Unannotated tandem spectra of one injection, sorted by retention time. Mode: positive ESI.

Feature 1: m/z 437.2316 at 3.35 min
437.2320,100%
379.1254,10%
233.0674,5%
189.0418,5%
265.0943,4%
247.0829,4%
277.0947,3%
380.1227,3%
207.0558,3%
159.0356,3%
291.1067,3%
177.0403,3%
133.0179,3%
221.0659,3%
251.0792,3%
203.0581,2%
335.1340,2%
163.0263,2%

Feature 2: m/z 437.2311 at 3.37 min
437.2307,100%
379.1239,11%
207.0492,5%
203.0560,5%
177.0397,5%
221.0665,5%
291.1083,5%
380.1294,4%
335.1303,4%
251.0748,4%
277.0903,3%
265.0924,3%
120.0783,3%
233.0667,3%
247.0785,3%
310.1689,3%
221.1262,3%
168.1084,2%

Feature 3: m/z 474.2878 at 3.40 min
474.2884,100%
134.0555,4%
129.1002,3%
120.0768,3%
201.1208,2%
297.1510,2%
180.0964,2%
136.0767,2%
229.1533,2%
471.2727,2%
269.1373,2%
288.1310,2%
229.1275,2%
293.1161,2%
211.0915,2%
242.1495,2%
193.1064,2%
472.1614,2%

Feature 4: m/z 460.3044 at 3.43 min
133.0839,100%
177.1097,87%
193.0627,83%
415.2474,50%
195.0567,35%
175.0517,33%
439.2029,33%
460.3017,29%
263.1043,22%
194.0645,21%
371.2188,20%
221.1355,19%
131.0254,18%
175.0898,17%
219.0793,14%
283.1741,13%
196.0639,13%
265.1549,12%

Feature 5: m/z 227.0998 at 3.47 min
145.0138,100%
189.0392,75%
161.0609,73%
163.0240,58%
207.0499,56%
139.0498,45%
100.9881,42%
183.0736,35%
205.0870,32%
227.1000,24%
126.0414,16%
181.0331,14%
199.0822,11%
124.9874,10%
187.0224,10%
146.0163,10%
148.0526,9%
118.9993,9%

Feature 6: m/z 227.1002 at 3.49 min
145.0146,100%
207.0495,75%
163.0249,61%
161.0620,60%
189.0407,57%
139.0481,53%
100.9884,49%
205.0877,32%
183.0750,25%
181.0350,18%
227.0999,13%
126.0421,13%
98.9735,12%
124.9881,12%
148.0546,11%
180.0981,10%
143.0002,10%
181.0726,9%

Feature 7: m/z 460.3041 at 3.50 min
133.0829,100%
177.1092,56%
415.2472,43%
439.2060,34%
193.0624,33%
178.1108,22%
195.0558,18%
221.1366,17%
227.0990,16%
175.0495,16%
134.0902,15%
263.1002,15%
120.0793,15%
175.0971,15%
416.2513,14%
460.3012,13%
371.2241,11%
239.1468,11%

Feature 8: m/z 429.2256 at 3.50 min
133.0837,100%
177.1089,61%
103.0371,53%
415.2477,16%
175.0930,15%
131.0677,10%
221.1343,9%
327.1951,8%
147.0624,7%
371.2203,6%
283.1684,5%
89.0572,4%
227.1009,4%
103.0723,3%
239.1431,3%
219.1135,3%
134.0865,3%
104.0393,3%

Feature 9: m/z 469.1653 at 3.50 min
467.1713,100%
469.1668,48%
249.0360,25%
233.0653,23%
425.1392,22%
365.1432,19%
277.0916,17%
207.0504,15%
381.1124,14%
251.0748,12%
337.0879,12%
205.0121,12%
292.0539,11%
189.0388,10%
248.0287,9%
409.1652,8%
263.0518,7%
321.1150,7%

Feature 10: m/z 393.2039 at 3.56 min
393.2041,100%
391.1801,20%
273.1190,9%
136.0735,8%
291.1266,5%
274.1207,2%
120.0788,2%
159.0878,2%
191.0780,2%
209.1258,1%
173.0674,1%
150.0923,1%
206.1507,1%
235.1417,1%
245.1249,1%
110.0671,1%
128.1041,1%
193.0549,1%

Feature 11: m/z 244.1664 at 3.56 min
244.1663,100%
199.1090,96%
157.0622,77%
201.1240,55%
133.0627,42%
145.0616,26%
159.0767,18%
200.1111,17%
158.0653,15%
202.1276,7%
185.0933,7%
227.1405,6%
107.0490,6%
134.0668,6%
215.1410,5%
147.0770,5%
121.0972,5%
149.0926,4%

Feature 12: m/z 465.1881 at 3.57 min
465.1881,100%
407.1834,41%
408.1868,8%
349.1780,7%
409.1882,2%
350.1822,1%
363.1550,1%

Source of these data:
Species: Homo sapiens
Acquired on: maXis
Study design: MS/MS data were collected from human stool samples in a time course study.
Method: maXis instrument, MS/MS
Material: stool
Title: Human Stool Study from Human Stool
